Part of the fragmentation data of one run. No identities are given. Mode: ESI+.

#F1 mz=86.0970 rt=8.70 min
(58.0658 13),
(69.0340 9),
(69.0704 18),
(71.0734 3),
(86.0968 100)

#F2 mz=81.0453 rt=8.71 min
(53.0393 7),
(54.0345 92),
(77.1050 6),
(79.0548 28),
(81.0453 100)

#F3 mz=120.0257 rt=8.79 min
(74.0607 10),
(102.0917 100)

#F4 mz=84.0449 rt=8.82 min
(56.0502 26),
(57.0535 8),
(71.8770 2),
(84.0448 100)

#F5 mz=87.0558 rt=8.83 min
(59.0611 22),
(70.0656 100),
(87.0558 31)

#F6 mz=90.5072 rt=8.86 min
(72.0813 100)

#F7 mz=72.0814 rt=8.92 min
(55.0186 3),
(55.0550 36),
(57.0580 10),
(72.0813 100)

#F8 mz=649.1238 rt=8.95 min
(55.9317 16),
(223.0967 21),
(258.7773 15),
(445.9608 19),
(618.3868 17),
(631.3515 22),
(649.1235 100)

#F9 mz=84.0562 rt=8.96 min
(56.0502 58),
(57.0535 17),
(67.0548 2),
(84.0560 100)

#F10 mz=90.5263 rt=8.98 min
(50.0279 5),
(70.8948 20),
(72.0813 100)

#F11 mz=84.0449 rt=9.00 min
(56.0502 31),
(57.0536 24),
(67.0548 2),
(84.0448 100)

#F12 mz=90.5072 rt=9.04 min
(70.0657 6),
(72.0813 100)

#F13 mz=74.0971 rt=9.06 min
(56.0502 10),
(57.0342 2),
(57.0706 2),
(58.0658 1),
(59.0736 1),
(74.0970 100)

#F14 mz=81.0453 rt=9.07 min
(54.0346 100),
(79.0546 9),
(81.0452 74)

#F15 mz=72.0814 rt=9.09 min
(55.0549 37),
(57.0580 11),
(72.0813 100)

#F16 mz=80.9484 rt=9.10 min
(54.0345 100),
(79.0547 12),
(80.9482 23)

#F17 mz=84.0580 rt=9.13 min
(56.0502 66),
(57.0535 74),
(84.0561 100)

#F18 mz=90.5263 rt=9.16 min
(70.0654 4),
(72.0813 100)

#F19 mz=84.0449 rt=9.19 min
(56.0502 41),
(57.0536 49),
(84.0449 100)

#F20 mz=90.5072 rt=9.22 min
(70.0658 5),
(72.0813 100)

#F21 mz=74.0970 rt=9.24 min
(56.0502 16),
(57.0342 2),
(57.0705 2),
(74.0970 100)

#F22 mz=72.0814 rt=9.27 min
(53.0393 2),
(55.0186 3),
(55.0550 40),
(56.0501 2),
(57.0580 9),
(72.0813 100)

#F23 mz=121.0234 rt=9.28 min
(81.0452 100),
(93.0453 8),
(116.9884 5)

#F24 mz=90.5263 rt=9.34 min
(62.9825 5),
(70.0657 7),
(72.0813 100)

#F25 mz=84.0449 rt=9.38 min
(56.0502 51),
(57.0535 70),
(84.0449 100)

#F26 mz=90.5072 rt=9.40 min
(72.0451 7),
(72.0813 100)

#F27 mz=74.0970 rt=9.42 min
(56.0502 24),
(57.0342 2),
(57.0706 2),
(58.0658 1),
(74.0969 100)

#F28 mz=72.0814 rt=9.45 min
(53.0393 2),
(54.0346 2),
(55.0186 3),
(55.0549 39),
(56.0502 2),
(57.0580 10),
(72.0813 100)

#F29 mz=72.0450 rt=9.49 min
(53.0393 5),
(55.0185 6),
(55.0549 100),
(56.0502 6),
(57.0580 29),
(72.0450 56)

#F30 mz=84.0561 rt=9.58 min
(56.0502 57),
(57.0536 100),
(84.0563 51)

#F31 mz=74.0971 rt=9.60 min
(56.0502 34),
(57.0342 3),
(57.0706 3),
(74.0969 100)

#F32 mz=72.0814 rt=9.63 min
(53.0393 2),
(54.0345 2),
(55.0186 3),
(55.0549 31),
(56.0501 2),
(57.0580 12),
(70.0657 1),
(72.0813 100)

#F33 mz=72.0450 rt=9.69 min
(54.0345 5),
(55.0185 10),
(55.0549 100),
(56.0502 7),
(57.0580 37),
(72.0449 57)

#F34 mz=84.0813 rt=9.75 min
(56.0502 53),
(57.0535 100),
(84.0812 30)

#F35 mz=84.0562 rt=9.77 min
(56.0502 54),
(57.0535 100),
(84.0563 54)

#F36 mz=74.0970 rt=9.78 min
(56.0502 61),
(57.0342 4),
(74.0969 100)

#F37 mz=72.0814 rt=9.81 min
(53.0393 1),
(55.0186 2),
(55.0550 31),
(56.0502 2),
(57.0580 11),
(72.0813 100)

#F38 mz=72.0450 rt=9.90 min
(54.0345 5),
(55.0186 10),
(55.0549 100),
(56.0502 7),
(57.0580 38),
(72.0449 48)

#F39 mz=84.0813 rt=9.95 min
(56.0502 59),
(57.0535 100),
(84.0812 44)

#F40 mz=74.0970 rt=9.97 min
(56.0502 54),
(57.0342 4),
(57.0705 2),
(74.0969 100)

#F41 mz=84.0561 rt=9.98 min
(56.0502 60),
(57.0535 100),
(84.0563 63)

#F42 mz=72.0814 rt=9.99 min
(53.0393 1),
(55.0185 3),
(55.0549 29),
(56.0502 2),
(57.0580 11),
(70.0657 1),
(72.0813 100)

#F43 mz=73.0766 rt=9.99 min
(56.0502 52),
(56.0583 7),
(69.5329 6),
(73.0765 100)

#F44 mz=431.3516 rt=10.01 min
(55.0549 6),
(57.0706 20),
(67.0548 5),
(69.0704 7),
(71.0861 19),
(81.0703 10),
(83.0859 7),
(85.1018 9),
(93.0700 7),
(95.0858 9),
(137.0596 18),
(139.0750 5),
(151.0752 38),
(165.0547 12),
(165.0908 12),
(167.0701 100),
(175.0751 5),
(177.0906 6),
(179.0701 8),
(179.1063 5),
(181.0852 6),
(189.0913 9),
(193.0859 11),
(203.1062 6),
(207.1014 15),
(221.1170 6),
(413.3404 7),
(431.3501 59)

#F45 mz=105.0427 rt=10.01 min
(55.0186 25),
(64.0188 100),
(105.0449 87)

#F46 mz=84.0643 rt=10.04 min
(56.0502 55),
(57.0535 100),
(67.0549 4),
(84.0642 73)

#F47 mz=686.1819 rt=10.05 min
(73.0473 37),
(91.0577 64),
(114.0734 21),
(167.0557 8),
(223.0634 38),
(225.0425 100),
(227.0218 23),
(266.9982 20),
(268.9777 13),
(281.0503 11),
(283.0295 27),
(285.0089 37),
(297.0817 16),
(299.0609 76),
(355.0691 67),
(359.0284 13),
(371.1007 26),
(373.0783 6),
(429.0892 17)

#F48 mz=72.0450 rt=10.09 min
(53.0393 4),
(54.0345 5),
(55.0185 10),
(55.0549 100),
(56.0501 8),
(57.0580 38),
(70.0657 4),
(72.0449 41)

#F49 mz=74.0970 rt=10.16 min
(56.0502 66),
(57.0342 5),
(74.0970 100)

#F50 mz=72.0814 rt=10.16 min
(54.0345 1),
(55.0185 3),
(55.0549 27),
(56.0501 2),
(57.0580 10),
(72.0813 100)

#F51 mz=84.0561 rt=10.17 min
(56.0502 55),
(57.0535 100),
(67.0296 5),
(67.0548 5),
(84.0562 70)

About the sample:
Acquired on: Q Exactive Plus
Preparation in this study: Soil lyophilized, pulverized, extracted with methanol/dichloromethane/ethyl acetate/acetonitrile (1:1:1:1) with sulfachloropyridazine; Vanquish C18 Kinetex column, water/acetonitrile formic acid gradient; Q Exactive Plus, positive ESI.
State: CA
Extract: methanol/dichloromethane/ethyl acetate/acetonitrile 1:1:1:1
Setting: city: Ladera Ranch
Method: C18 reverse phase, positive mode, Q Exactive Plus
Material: backyard soil
Project: Universtiy of Oklahoma USA soils 2019
